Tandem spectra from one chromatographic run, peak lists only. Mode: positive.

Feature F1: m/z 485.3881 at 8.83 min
'149.098' '26'
'483.353' '39'
'485.388' '1000'

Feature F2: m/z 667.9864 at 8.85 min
'117.091' '728'
'175.135' '579'
'233.178' '407'
'325.201' '910'
'365.140' '641'
'389.256' '438'
'447.299' '489'
'664.481' '491'
'665.440' '494'
'665.501' '1000'

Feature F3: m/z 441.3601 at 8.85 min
'121.104' '53'
'163.080' '65'
'189.167' '78'
'421.359' '57'
'425.351' '193'
'438.345' '132'
'438.506' '77'
'439.362' '419'
'439.508' '110'
'441.360' '1000'

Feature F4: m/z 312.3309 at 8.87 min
'88.077' '177'
'105.034' '155'
'149.063' '388'
'310.312' '24'
'312.330' '1000'

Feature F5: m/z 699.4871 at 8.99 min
'117.092' '38'
'157.107' '16'
'175.135' '32'
'184.074' '38'
'186.126' '18'
'389.252' '17'
'505.339' '30'
'563.387' '22'
'697.481' '23'
'699.485' '1000'

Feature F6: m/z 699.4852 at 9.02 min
'117.093' '36'
'175.135' '26'
'184.074' '18'
'186.128' '21'
'389.253' '24'
'447.298' '29'
'505.342' '21'
'563.389' '17'
'621.419' '18'
'699.484' '1000'

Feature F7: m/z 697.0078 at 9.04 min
'117.092' '1000'
'157.105' '445'
'175.133' '485'
'331.209' '416'
'389.254' '600'
'447.295' '800'
'505.339' '787'
'621.426' '557'
'693.463' '794'
'694.466' '761'

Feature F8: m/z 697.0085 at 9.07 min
'117.092' '972'
'175.135' '895'
'186.128' '762'
'313.205' '653'
'337.105' '682'
'389.254' '1000'
'447.295' '786'
'505.343' '847'
'563.381' '891'
'693.488' '948'

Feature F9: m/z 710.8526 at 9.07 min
'108.088' '98'
'117.092' '232'
'157.123' '115'
'175.134' '148'
'233.179' '91'
'337.109' '155'
'365.140' '1000'
'366.141' '352'
'389.258' '89'
'447.298' '90'

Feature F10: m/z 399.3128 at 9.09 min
'115.966' '106'
'396.458' '55'
'397.294' '57'
'399.311' '1000'

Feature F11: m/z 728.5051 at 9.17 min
'175.134' '32'
'447.296' '37'
'679.462' '29'
'724.978' '28'
'725.507' '519'
'725.842' '536'
'726.175' '368'
'726.505' '146'
'726.836' '43'
'728.507' '1000'

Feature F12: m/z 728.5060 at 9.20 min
'117.092' '28'
'389.255' '40'
'505.344' '29'
'679.466' '32'
'725.506' '235'
'725.841' '299'
'726.174' '208'
'726.508' '86'
'726.838' '39'
'728.507' '1000'

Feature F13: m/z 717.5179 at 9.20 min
'117.092' '1000'
'175.136' '697'
'233.178' '406'
'313.201' '395'
'389.256' '886'
'447.299' '908'
'505.339' '743'
'563.383' '602'
'621.422' '610'
'679.464' '499'

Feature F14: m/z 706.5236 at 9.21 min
'87.045' '135'
'99.082' '189'
'108.087' '269'
'115.077' '107'
'117.093' '418'
'157.124' '188'
'175.134' '256'
'233.178' '110'
'365.140' '1000'
'366.142' '200'

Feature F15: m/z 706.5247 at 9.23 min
'87.045' '137'
'99.082' '126'
'108.087' '236'
'115.077' '180'
'117.092' '405'
'157.124' '169'
'175.136' '249'
'184.075' '150'
'365.140' '1000'
'366.144' '146'

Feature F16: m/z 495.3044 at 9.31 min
'493.382' '23'
'495.305' '1000'

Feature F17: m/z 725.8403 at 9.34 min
'117.091' '75'
'389.252' '76'
'409.271' '57'
'438.790' '60'
'447.296' '79'
'467.312' '54'
'505.341' '53'
'563.383' '68'
'679.465' '52'
'725.843' '1000'

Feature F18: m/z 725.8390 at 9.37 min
'117.094' '56'
'361.276' '71'
'380.253' '63'
'409.270' '57'
'438.293' '63'
'467.314' '74'
'505.340' '61'
'679.463' '60'
'723.400' '99'
'725.838' '1000'

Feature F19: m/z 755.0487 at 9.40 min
'117.093' '1000'
'175.135' '604'
'186.126' '898'
'389.257' '838'
'447.293' '927'
'505.336' '798'
'563.386' '761'
'621.418' '482'
'679.468' '788'
'737.508' '448'

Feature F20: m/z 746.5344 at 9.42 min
'115.077' '501'
'117.092' '1000'
'175.134' '903'
'233.178' '510'
'331.213' '401'
'389.254' '708'
'447.298' '847'
'505.343' '797'
'563.382' '624'
'621.423' '574'

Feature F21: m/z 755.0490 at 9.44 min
'117.092' '735'
'157.105' '489'
'175.133' '471'
'186.126' '712'
'233.176' '443'
'389.254' '641'
'447.296' '621'
'505.339' '1000'
'563.383' '655'
'737.507' '448'

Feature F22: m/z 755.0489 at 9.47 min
'115.077' '438'
'117.092' '1000'
'184.074' '462'
'186.125' '519'
'233.178' '552'
'389.254' '410'
'447.294' '989'
'505.339' '712'
'563.380' '909'
'621.420' '474'

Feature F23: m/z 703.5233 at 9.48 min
'87.044' '90'
'99.080' '122'
'117.093' '295'
'175.135' '267'
'184.076' '129'
'233.175' '87'
'337.110' '95'
'365.140' '1000'
'366.145' '206'
'701.526' '90'

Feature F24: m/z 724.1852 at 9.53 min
'117.092' '927'
'175.136' '813'
'337.106' '511'
'389.259' '513'
'409.272' '1000'
'438.297' '714'
'554.378' '555'
'679.466' '485'
'720.490' '491'
'720.995' '687'

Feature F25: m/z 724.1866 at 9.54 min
'115.077' '565'
'117.092' '657'
'175.135' '633'
'361.280' '879'
'389.252' '573'
'409.270' '513'
'438.294' '750'
'447.293' '569'
'467.311' '1000'
'505.337' '503'

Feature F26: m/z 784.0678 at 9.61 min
'117.092' '1000'
'157.106' '465'
'175.136' '740'
'186.127' '431'
'233.178' '515'
'389.255' '727'
'447.295' '872'
'505.337' '497'
'621.425' '520'
'679.466' '395'

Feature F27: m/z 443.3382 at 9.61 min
'179.067' '56'
'259.034' '48'
'389.174' '83'
'441.329' '56'
'443.339' '1000'

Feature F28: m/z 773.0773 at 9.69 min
'115.076' '281'
'117.092' '353'
'175.135' '297'
'233.176' '186'
'389.254' '263'
'447.293' '231'
'505.335' '257'
'563.380' '223'
'621.424' '228'
'771.524' '1000'

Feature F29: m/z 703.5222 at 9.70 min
'99.083' '36'
'117.091' '117'
'157.126' '45'
'175.133' '108'
'184.074' '44'
'233.177' '39'
'337.110' '73'
'365.138' '1000'
'366.141' '150'
'700.487' '42'

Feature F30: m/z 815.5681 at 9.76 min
'117.092' '34'
'186.127' '52'
'337.109' '41'
'389.258' '43'
'447.303' '34'
'505.340' '47'
'563.379' '46'
'621.428' '42'
'679.473' '30'
'815.568' '1000'

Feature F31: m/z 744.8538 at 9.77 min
'117.091' '116'
'337.107' '102'
'389.259' '59'
'409.270' '70'
'438.297' '67'
'447.298' '94'
'467.314' '83'
'496.840' '86'
'601.522' '66'
'744.851' '1000'

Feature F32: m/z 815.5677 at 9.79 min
'117.091' '32'
'157.123' '24'
'175.136' '34'
'389.255' '36'
'447.297' '45'
'505.340' '36'
'563.383' '34'
'621.424' '28'
'679.463' '30'
'815.568' '1000'

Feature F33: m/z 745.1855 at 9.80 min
'117.091' '87'
'337.106' '57'
'409.270' '71'
'438.287' '64'
'447.295' '69'
'496.334' '61'
'525.354' '55'
'554.377' '84'
'563.379' '61'
'745.185' '1000'

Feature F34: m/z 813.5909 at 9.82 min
'117.091' '1000'
'157.123' '443'
'175.134' '728'
'389.255' '646'
'447.296' '890'
'505.338' '772'
'563.379' '680'
'621.418' '696'
'679.466' '514'
'737.507' '438'

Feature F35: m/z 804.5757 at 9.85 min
'117.091' '878'
'175.134' '764'
'389.254' '695'
'447.297' '1000'
'505.338' '757'
'563.381' '724'
'621.419' '704'
'679.462' '568'
'737.503' '572'
'802.895' '779'

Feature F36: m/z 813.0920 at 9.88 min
'117.091' '1000'
'175.134' '806'
'389.254' '461'
'447.296' '701'
'505.340' '593'
'563.383' '586'
'621.426' '536'
'679.456' '455'
'737.508' '507'
'795.554' '436'

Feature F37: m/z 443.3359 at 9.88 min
'389.176' '41'
'441.323' '54'
'443.338' '1000'

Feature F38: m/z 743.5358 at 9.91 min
'117.091' '782'
'175.132' '680'
'337.106' '663'
'389.250' '777'
'409.272' '1000'
'438.291' '944'
'467.317' '739'
'505.333' '680'
'621.421' '663'
'737.503' '764'

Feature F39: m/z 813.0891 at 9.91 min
'117.091' '563'
'175.133' '440'
'215.147' '367'
'313.202' '342'
'337.106' '1000'
'447.293' '655'
'505.339' '837'
'563.378' '697'
'621.422' '420'
'679.471' '370'

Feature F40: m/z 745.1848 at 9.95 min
'389.253' '51'
'409.272' '54'
'438.290' '66'
'447.294' '48'
'467.314' '74'
'496.332' '70'
'621.421' '47'
'679.464' '46'
'737.500' '54'
'745.185' '1000'

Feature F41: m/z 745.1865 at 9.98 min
'117.092' '63'
'409.273' '54'
'438.296' '73'
'447.296' '68'
'467.309' '54'
'496.333' '63'
'621.418' '67'
'679.465' '53'
'737.511' '57'
'745.187' '1000'

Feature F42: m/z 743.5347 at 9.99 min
'117.092' '869'
'157.125' '566'
'175.134' '811'
'409.276' '540'
'438.295' '1000'
'447.294' '606'
'467.317' '864'
'505.342' '584'
'679.469' '590'
'737.508' '531'

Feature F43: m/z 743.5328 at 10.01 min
'117.091' '652'
'175.135' '622'
'380.250' '608'
'409.273' '613'
'438.289' '724'
'447.294' '632'
'467.312' '700'
'496.332' '1000'
'525.355' '646'
'737.506' '577'

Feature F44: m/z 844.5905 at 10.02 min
'117.091' '38'
'175.135' '42'
'186.126' '33'
'447.294' '62'
'505.341' '47'
'563.382' '46'
'621.418' '53'
'679.457' '46'
'737.501' '31'
'844.589' '1000'

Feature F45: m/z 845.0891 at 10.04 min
'117.092' '43'
'175.134' '33'
'389.253' '36'
'447.295' '47'
'505.338' '37'
'563.380' '40'
'621.422' '44'
'679.469' '33'
'843.581' '76'
'845.091' '1000'

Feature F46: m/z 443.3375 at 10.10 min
'179.072' '32'
'315.098' '45'
'441.319' '35'
'443.337' '1000'

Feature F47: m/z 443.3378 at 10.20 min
'105.035' '31'
'179.071' '45'
'259.036' '31'
'294.044' '32'
'315.092' '35'
'389.170' '81'
'441.320' '44'
'441.363' '35'
'443.338' '1000'

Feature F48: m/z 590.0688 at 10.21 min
'155.081' '34'
'174.073' '52'
'203.093' '50'
'204.092' '43'
'209.035' '40'
'249.062' '34'
'389.257' '42'
'447.299' '41'
'587.550' '35'
'590.069' '1000'

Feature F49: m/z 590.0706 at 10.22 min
'174.074' '67'
'203.091' '39'
'247.048' '21'
'249.066' '37'
'307.104' '25'
'365.147' '29'
'389.258' '56'
'438.290' '23'
'447.292' '37'
'590.069' '1000'

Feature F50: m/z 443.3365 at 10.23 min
'105.035' '38'
'179.067' '35'
'259.031' '59'
'315.094' '51'
'389.171' '93'
'441.320' '56'
'441.356' '37'
'443.338' '1000'

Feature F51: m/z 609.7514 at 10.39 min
'99.082' '39'
'174.073' '45'
'175.072' '32'
'371.248' '36'
'389.255' '59'
'409.263' '33'
'438.288' '41'
'505.335' '37'
'563.381' '46'
'609.750' '1000'

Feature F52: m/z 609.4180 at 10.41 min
'115.077' '30'
'174.072' '26'
'380.251' '46'
'389.255' '27'
'409.270' '38'
'438.294' '26'
'447.294' '38'
'505.336' '26'
'563.385' '30'
'609.417' '1000'

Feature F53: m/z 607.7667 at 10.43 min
'117.092' '734'
'203.095' '839'
'232.115' '646'
'380.249' '836'
'389.253' '767'
'438.295' '698'
'447.297' '990'
'505.337' '1000'
'563.380' '990'
'605.424' '679'

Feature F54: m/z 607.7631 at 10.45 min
'117.092' '593'
'174.075' '811'
'175.133' '622'
'203.097' '650'
'389.253' '593'
'409.271' '665'
'447.290' '994'
'467.312' '788'
'505.335' '1000'
'563.372' '753'

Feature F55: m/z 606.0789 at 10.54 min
'117.092' '584'
'157.125' '578'
'175.134' '1000'
'203.095' '608'
'331.213' '587'
'365.137' '578'
'389.253' '1000'
'447.295' '825'
'505.334' '600'
'563.376' '663'

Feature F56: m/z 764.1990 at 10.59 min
'175.134' '139'
'438.292' '132'
'438.789' '122'
'467.316' '138'
'496.332' '184'
'563.376' '135'
'621.426' '137'
'679.461' '132'
'737.504' '125'
'764.201' '1000'

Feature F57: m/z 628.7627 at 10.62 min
'117.091' '39'
'174.073' '31'
'175.135' '48'
'351.233' '32'
'389.251' '55'
'438.289' '40'
'447.294' '41'
'505.334' '37'
'621.415' '39'
'628.763' '1000'

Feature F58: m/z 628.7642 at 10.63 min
'174.074' '37'
'175.136' '42'
'232.118' '51'
'389.252' '47'
'409.267' '41'
'447.295' '88'
'505.343' '45'
'563.379' '47'
'621.417' '61'
'628.764' '1000'

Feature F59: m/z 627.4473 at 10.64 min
'380.246' '181'
'389.256' '193'
'409.268' '189'
'438.287' '154'
'447.299' '293'
'505.333' '187'
'563.380' '126'
'621.419' '158'
'624.035' '1000'
'625.039' '245'

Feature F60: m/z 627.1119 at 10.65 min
'175.134' '152'
'389.256' '175'
'438.293' '141'
'447.294' '211'
'467.311' '156'
'505.335' '172'
'563.382' '167'
'621.418' '159'
'624.038' '1000'
'625.041' '169'

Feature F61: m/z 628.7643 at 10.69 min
'117.092' '30'
'203.094' '27'
'389.254' '50'
'409.270' '41'
'438.288' '36'
'447.293' '61'
'505.338' '43'
'563.376' '41'
'621.420' '70'
'628.764' '1000'

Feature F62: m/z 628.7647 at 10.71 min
'117.092' '34'
'380.250' '45'
'389.253' '43'
'409.272' '31'
'447.294' '60'
'467.311' '27'
'505.337' '35'
'563.378' '36'
'621.421' '52'
'628.764' '1000'

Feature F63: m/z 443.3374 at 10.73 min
'133.975' '29'
'179.071' '98'
'259.038' '43'
'315.097' '79'
'334.822' '29'
'389.173' '74'
'441.321' '69'
'443.336' '1000'

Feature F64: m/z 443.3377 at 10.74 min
'179.070' '64'
'259.040' '50'
'315.101' '52'
'333.106' '54'
'389.172' '71'
'441.317' '46'
'441.357' '40'
'443.338' '1000'

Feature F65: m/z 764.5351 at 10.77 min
'175.134' '91'
'389.252' '110'
'438.293' '94'
'447.302' '71'
'467.814' '99'
'496.328' '81'
'496.834' '69'
'679.464' '70'
'737.500' '84'
'764.532' '1000'

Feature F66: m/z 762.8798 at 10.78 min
'117.092' '966'
'389.253' '742'
'409.266' '790'
'409.772' '739'
'438.294' '827'
'447.289' '812'
'467.308' '761'
'496.329' '1000'
'525.354' '858'
'679.462' '800'

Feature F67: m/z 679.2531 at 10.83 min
'243.097' '21'
'288.882' '18'
'290.876' '20'
'337.108' '415'
'338.111' '113'
'339.114' '17'
'365.139' '1000'
'366.140' '202'

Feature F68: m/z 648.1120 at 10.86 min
'117.092' '64'
'337.106' '690'
'338.109' '142'
'389.254' '69'
'438.289' '70'
'447.301' '62'
'496.331' '64'
'505.334' '88'
'621.420' '67'
'648.111' '1000'

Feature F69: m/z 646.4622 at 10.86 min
'117.092' '317'
'337.107' '1000'
'389.253' '316'
'409.273' '501'
'438.294' '259'
'447.293' '443'
'496.332' '260'
'505.346' '250'
'563.376' '379'
'621.420' '330'

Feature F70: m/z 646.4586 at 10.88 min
'117.093' '450'
'175.135' '375'
'337.106' '1000'
'389.253' '486'
'409.270' '439'
'438.286' '519'
'447.295' '721'
'467.313' '398'
'505.334' '498'
'621.422' '554'

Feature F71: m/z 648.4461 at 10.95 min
'337.107' '187'
'380.249' '38'
'389.253' '52'
'438.290' '54'
'447.295' '95'
'467.311' '49'
'505.339' '65'
'563.380' '46'
'621.418' '55'
'648.447' '1000'

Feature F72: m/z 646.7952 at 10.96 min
'117.092' '491'
'175.133' '400'
'337.107' '1000'
'389.254' '697'
'409.270' '573'
'447.294' '735'
'467.314' '451'
'505.336' '730'
'563.379' '754'
'621.420' '759'

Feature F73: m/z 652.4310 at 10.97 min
'249.065' '57'
'307.106' '59'
'337.105' '1000'
'338.112' '208'
'505.336' '64'
'648.445' '97'
'648.780' '505'
'649.115' '696'
'649.451' '342'
'649.783' '80'

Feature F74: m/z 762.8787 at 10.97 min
'117.091' '1000'
'157.104' '509'
'175.136' '523'
'233.179' '795'
'438.293' '995'
'467.313' '493'
'496.835' '512'
'525.353' '539'
'583.398' '553'
'737.503' '771'

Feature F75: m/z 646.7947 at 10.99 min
'337.106' '1000'
'380.249' '457'
'389.249' '420'
'438.290' '477'
'447.292' '611'
'467.310' '463'
'496.331' '453'
'505.338' '501'
'563.378' '605'
'621.422' '618'

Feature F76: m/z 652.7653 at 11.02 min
'174.072' '40'
'249.067' '58'
'337.106' '1000'
'338.108' '236'
'365.148' '50'
'563.387' '52'
'621.428' '44'
'649.115' '135'
'649.453' '177'
'649.786' '53'

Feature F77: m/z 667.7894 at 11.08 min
'117.093' '62'
'380.253' '59'
'389.255' '89'
'409.264' '89'
'438.294' '77'
'447.302' '122'
'503.316' '63'
'505.341' '74'
'619.409' '69'
'667.790' '1000'

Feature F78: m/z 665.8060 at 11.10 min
'117.094' '557'
'175.132' '595'
'186.124' '557'
'380.246' '706'
'447.294' '744'
'467.309' '1000'
'525.352' '670'
'563.373' '568'
'621.418' '793'
'663.476' '589'

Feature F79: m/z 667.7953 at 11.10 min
'117.090' '48'
'409.274' '50'
'409.776' '45'
'438.288' '66'
'447.293' '92'
'467.310' '81'
'505.335' '70'
'563.366' '49'
'621.419' '63'
'667.793' '1000'

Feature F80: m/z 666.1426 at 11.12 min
'117.092' '620'
'186.124' '708'
'380.250' '687'
'389.253' '1000'
'409.273' '680'
'447.294' '918'
'496.332' '587'
'505.337' '799'
'563.378' '695'
'621.423' '786'

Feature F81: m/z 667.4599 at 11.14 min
'389.255' '59'
'409.271' '65'
'438.291' '54'
'447.296' '89'
'467.311' '87'
'496.333' '59'
'505.334' '71'
'563.378' '65'
'621.421' '94'
'667.459' '1000'

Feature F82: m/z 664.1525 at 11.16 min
'117.092' '759'
'175.135' '895'
'389.252' '860'
'438.292' '993'
'447.296' '964'
'467.314' '874'
'496.334' '717'
'505.337' '1000'
'563.381' '977'
'621.422' '887'

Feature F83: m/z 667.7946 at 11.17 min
'117.091' '44'
'389.251' '61'
'409.272' '46'
'438.291' '75'
'447.294' '74'
'467.312' '57'
'505.334' '56'
'563.377' '37'
'621.419' '63'
'667.793' '1000'

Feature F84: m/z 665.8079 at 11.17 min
'117.092' '678'
'175.133' '514'
'389.253' '710'
'409.268' '637'
'438.288' '612'
'447.294' '1000'
'467.310' '712'
'505.336' '750'
'563.378' '677'
'621.420' '658'

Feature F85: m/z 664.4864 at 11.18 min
'117.091' '946'
'380.250' '704'
'389.251' '938'
'409.268' '958'
'438.289' '734'
'447.293' '1000'
'467.312' '878'
'505.338' '804'
'563.378' '777'
'621.422' '913'

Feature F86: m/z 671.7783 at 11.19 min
'203.096' '73'
'232.117' '65'
'505.344' '71'
'563.380' '55'
'621.422' '55'
'667.796' '243'
'668.127' '1000'
'668.461' '998'
'668.800' '506'
'669.130' '144'

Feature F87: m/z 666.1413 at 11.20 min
'117.091' '633'
'380.248' '539'
'389.254' '667'
'409.268' '473'
'438.288' '725'
'447.294' '1000'
'467.309' '721'
'505.336' '727'
'563.380' '692'
'621.418' '660'

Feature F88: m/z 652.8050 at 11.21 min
'87.044' '46'
'108.088' '74'
'115.076' '56'
'117.092' '119'
'137.108' '70'
'166.127' '54'
'175.133' '74'
'337.106' '1000'
'338.110' '185'
'389.250' '58'

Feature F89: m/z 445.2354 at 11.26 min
'179.070' '66'
'259.034' '67'
'315.093' '107'
'333.105' '39'
'345.184' '34'
'353.181' '31'
'389.172' '151'
'443.242' '43'
'443.336' '1000'
'445.234' '246'

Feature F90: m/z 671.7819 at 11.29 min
'232.112' '38'
'249.064' '40'
'307.106' '40'
'563.372' '57'
'621.423' '42'
'667.787' '96'
'668.129' '1000'
'668.460' '701'
'668.796' '318'
'669.129' '147'

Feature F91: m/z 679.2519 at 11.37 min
'337.105' '386'
'338.111' '99'
'365.137' '1000'
'366.141' '212'
'367.145' '57'
'409.269' '24'
'496.330' '23'
'676.801' '27'
'677.128' '30'
'677.452' '39'

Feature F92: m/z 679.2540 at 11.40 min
'117.091' '57'
'175.136' '27'
'186.127' '28'
'337.107' '471'
'338.106' '116'
'365.138' '1000'
'366.141' '162'
'438.291' '34'
'677.127' '49'
'677.464' '34'

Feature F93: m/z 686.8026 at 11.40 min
'380.253' '62'
'438.290' '73'
'447.294' '149'
'467.311' '77'
'467.814' '75'
'505.338' '71'
'563.382' '63'
'621.423' '57'
'679.462' '95'
'686.807' '1000'

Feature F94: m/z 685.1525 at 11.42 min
'175.133' '450'
'371.243' '467'
'438.289' '660'
'447.292' '801'
'467.310' '736'
'496.334' '467'
'505.340' '961'
'563.377' '572'
'621.418' '688'
'679.462' '1000'

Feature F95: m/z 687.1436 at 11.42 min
'117.091' '48'
'380.249' '62'
'389.253' '77'
'438.293' '83'
'447.294' '78'
'467.313' '51'
'505.337' '48'
'621.424' '63'
'679.461' '65'
'687.140' '1000'

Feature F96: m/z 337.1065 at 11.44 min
'335.186' '162'
'335.226' '41'
'337.105' '1000'

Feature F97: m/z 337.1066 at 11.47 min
'335.183' '100'
'337.106' '1000'

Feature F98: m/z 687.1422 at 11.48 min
'389.252' '67'
'409.270' '57'
'438.288' '60'
'447.293' '62'
'467.310' '54'
'496.332' '57'
'505.337' '64'
'621.418' '45'
'679.461' '65'
'687.140' '1000'

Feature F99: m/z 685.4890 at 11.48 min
'175.134' '730'
'389.254' '770'
'438.291' '870'
'447.295' '966'
'467.311' '1000'
'496.328' '722'
'505.338' '927'
'563.374' '772'
'621.420' '761'
'679.463' '956'

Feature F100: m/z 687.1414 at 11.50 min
'117.091' '52'
'389.254' '51'
'409.269' '67'
'447.294' '75'
'467.312' '72'
'505.333' '54'
'563.382' '62'
'621.418' '59'
'679.459' '67'
'687.141' '1000'

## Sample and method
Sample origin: Homo sapiens
MS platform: maXis
Preparation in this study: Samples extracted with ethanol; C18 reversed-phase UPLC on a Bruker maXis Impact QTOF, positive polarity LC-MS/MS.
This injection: material: oral cavity swab; clinical group: healthy late preterm infant; method: C18 RP-UPLC maXis Impact positive mode
Repository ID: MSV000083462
